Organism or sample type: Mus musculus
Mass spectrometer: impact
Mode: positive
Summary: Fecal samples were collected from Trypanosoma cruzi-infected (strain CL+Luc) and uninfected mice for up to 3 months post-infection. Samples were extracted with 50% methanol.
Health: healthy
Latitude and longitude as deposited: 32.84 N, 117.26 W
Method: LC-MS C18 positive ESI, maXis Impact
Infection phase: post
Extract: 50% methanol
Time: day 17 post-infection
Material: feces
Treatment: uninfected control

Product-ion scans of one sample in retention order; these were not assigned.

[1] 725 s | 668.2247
peak_mz <- c(117.0967, 133.0914, 158.9706, 175.1381, 226.9578, 409.2697, 447.2898, 467.3149, 467.8189, 496.3322, 505.3341, 525.3571, 554.3751, 563.3676, 621.4138, 648.4395, 648.6885, 648.9391)
int <- c(45, 41, 48, 43, 65, 47, 50, 100, 54, 67, 51, 75, 49, 42, 45, 48, 54, 58)

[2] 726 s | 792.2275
peak_mz <- c(115.0811, 117.0970, 157.1264, 175.1378, 409.2668, 438.2917, 453.2966, 467.3085, 482.3115, 496.3296, 511.3371, 525.3534, 540.3574, 569.3795, 621.4175, 744.8465, 745.1808, 745.5085)
int <- c(44, 72, 44, 59, 47, 48, 42, 66, 49, 42, 58, 45, 51, 46, 46, 71, 100, 77)

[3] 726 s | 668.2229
peak_mz <- c(117.0959, 226.9542, 360.2150, 380.2465, 431.2803, 438.2889, 438.7901, 447.2883, 467.3100, 496.3325, 505.3254, 534.3430, 563.3702, 583.3958, 621.4090, 648.4381, 648.6839, 648.9433)
int <- c(94, 81, 63, 64, 57, 89, 66, 71, 100, 71, 67, 53, 61, 81, 81, 63, 97, 65)

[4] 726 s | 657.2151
peak_mz <- c(117.0965, 157.1276, 175.1349, 380.2501, 388.2486, 409.2681, 438.2896, 446.2870, 447.2929, 454.2888, 460.3075, 467.3101, 496.3329, 512.3282, 525.3528, 554.3729, 599.3934, 621.4156)
int <- c(84, 57, 51, 67, 51, 69, 100, 65, 45, 47, 49, 92, 65, 52, 74, 56, 62, 47)

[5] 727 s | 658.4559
peak_mz <- c(99.0874, 117.0970, 175.1382, 389.2526, 403.2508, 409.2711, 438.2910, 447.2942, 467.3111, 489.3246, 496.3324, 505.3357, 525.3527, 554.3704, 570.3721, 653.4061, 656.1927, 656.4364)
int <- c(56, 100, 75, 61, 43, 68, 67, 59, 70, 56, 70, 58, 53, 82, 52, 57, 47, 47)

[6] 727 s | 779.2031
peak_mz <- c(117.0963, 175.1378, 186.1300, 389.2531, 402.2589, 431.2817, 438.2906, 460.3032, 467.3105, 489.3236, 505.3344, 518.3444, 525.3513, 547.3680, 679.4595, 759.5244, 759.8605, 779.2025)
int <- c(8, 6, 5, 5, 5, 6, 5, 5, 7, 6, 5, 6, 5, 7, 5, 10, 9, 100)

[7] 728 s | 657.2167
peak_mz <- c(117.0980, 409.2677, 438.2883, 438.7917, 446.2849, 447.2916, 467.3117, 483.3084, 489.3122, 496.3315, 496.8322, 525.3507, 541.3491, 554.3737, 599.3915, 612.4135, 621.4186, 653.4030)
int <- c(75, 54, 88, 47, 45, 39, 75, 50, 46, 100, 52, 48, 45, 70, 51, 44, 42, 44)

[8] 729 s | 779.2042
peak_mz <- c(117.0979, 175.1384, 402.2633, 409.2661, 431.2843, 438.2921, 447.2933, 460.3040, 467.3104, 489.3221, 496.3300, 505.3338, 518.3426, 525.3522, 679.4611, 759.5240, 759.8522, 779.2040)
int <- c(8, 7, 6, 6, 6, 7, 5, 5, 7, 7, 5, 5, 6, 6, 5, 7, 7, 100)

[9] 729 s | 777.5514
peak_mz <- c(99.0865, 117.0971, 157.1275, 175.1380, 409.2700, 431.2809, 438.2884, 447.2951, 460.3030, 467.3104, 489.3258, 496.3314, 607.4065, 737.5022, 759.8597, 774.1978, 774.5288, 774.8701)
int <- c(56, 99, 67, 88, 60, 59, 69, 61, 66, 80, 55, 69, 56, 60, 56, 90, 100, 83)

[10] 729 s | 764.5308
peak_mz <- c(117.0976, 380.2502, 409.2713, 438.2911, 447.2934, 467.3115, 496.3333, 505.3365, 525.3510, 554.3757, 679.4575, 737.5014, 744.8460, 745.1819, 745.5169, 745.8470, 760.8549, 764.5284)
int <- c(8, 7, 11, 12, 8, 13, 11, 7, 8, 7, 7, 7, 38, 38, 24, 14, 10, 100)

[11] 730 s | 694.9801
peak_mz <- c(99.0870, 133.0918, 175.1367, 186.1285, 438.2878, 497.3301, 525.3538, 548.3565, 555.3665, 563.3706, 612.4152, 681.7142, 692.4664, 692.7151, 692.9633, 693.2167, 693.4637, 694.9799)
int <- c(15, 14, 25, 16, 20, 16, 15, 14, 15, 16, 16, 18, 70, 100, 78, 41, 35, 24)

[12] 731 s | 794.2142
peak_mz <- c(99.0862, 117.0969, 175.1377, 395.2548, 409.2709, 424.2760, 438.2912, 447.2945, 453.2947, 467.3131, 482.3194, 496.3332, 511.3393, 540.3592, 737.5046, 744.8470, 745.1813, 794.2141)
int <- c(5, 7, 5, 5, 6, 8, 7, 5, 8, 7, 8, 6, 9, 6, 5, 6, 7, 100)

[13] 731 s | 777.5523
peak_mz <- c(99.0877, 117.0970, 175.1372, 431.2835, 433.2810, 438.2910, 447.2956, 460.3049, 467.3087, 489.3261, 496.3315, 505.3339, 525.3534, 547.3635, 554.3771, 737.4958, 774.5371, 774.8676)
int <- c(60, 94, 77, 80, 69, 98, 62, 78, 83, 72, 71, 71, 69, 67, 67, 60, 100, 78)

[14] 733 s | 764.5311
peak_mz <- c(117.0975, 380.2465, 409.2731, 438.2925, 438.7867, 447.2928, 467.3128, 496.3356, 505.3389, 554.3749, 621.4188, 737.4971, 744.8491, 745.1833, 745.5137, 745.8472, 760.8617, 764.5283)
int <- c(8, 6, 9, 14, 6, 10, 11, 7, 7, 7, 7, 7, 60, 58, 30, 16, 12, 100)

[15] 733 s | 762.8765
peak_mz <- c(117.0979, 409.2691, 438.2926, 467.3104, 496.3342, 563.3821, 621.4223, 679.4612, 737.5019, 744.8467, 745.1802, 745.5163, 759.5229, 759.8583, 760.1909, 760.5271, 760.8612, 761.1906)
int <- c(11, 7, 7, 12, 6, 6, 6, 7, 9, 33, 33, 16, 68, 100, 74, 35, 16, 6)

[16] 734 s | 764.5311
peak_mz <- c(99.0854, 409.2675, 438.2918, 438.7920, 447.2935, 467.3111, 467.8155, 496.3297, 525.3571, 554.3746, 621.4207, 737.5093, 744.8436, 745.1780, 745.5158, 745.8509, 760.8615, 764.5271)
int <- c(7, 15, 13, 7, 7, 9, 8, 9, 8, 8, 7, 7, 46, 46, 37, 16, 12, 100)

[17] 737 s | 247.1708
peak_mz <- c(107.0658, 124.0927, 125.0933, 148.0906, 165.1185)
int <- c(9, 100, 6, 17, 11)
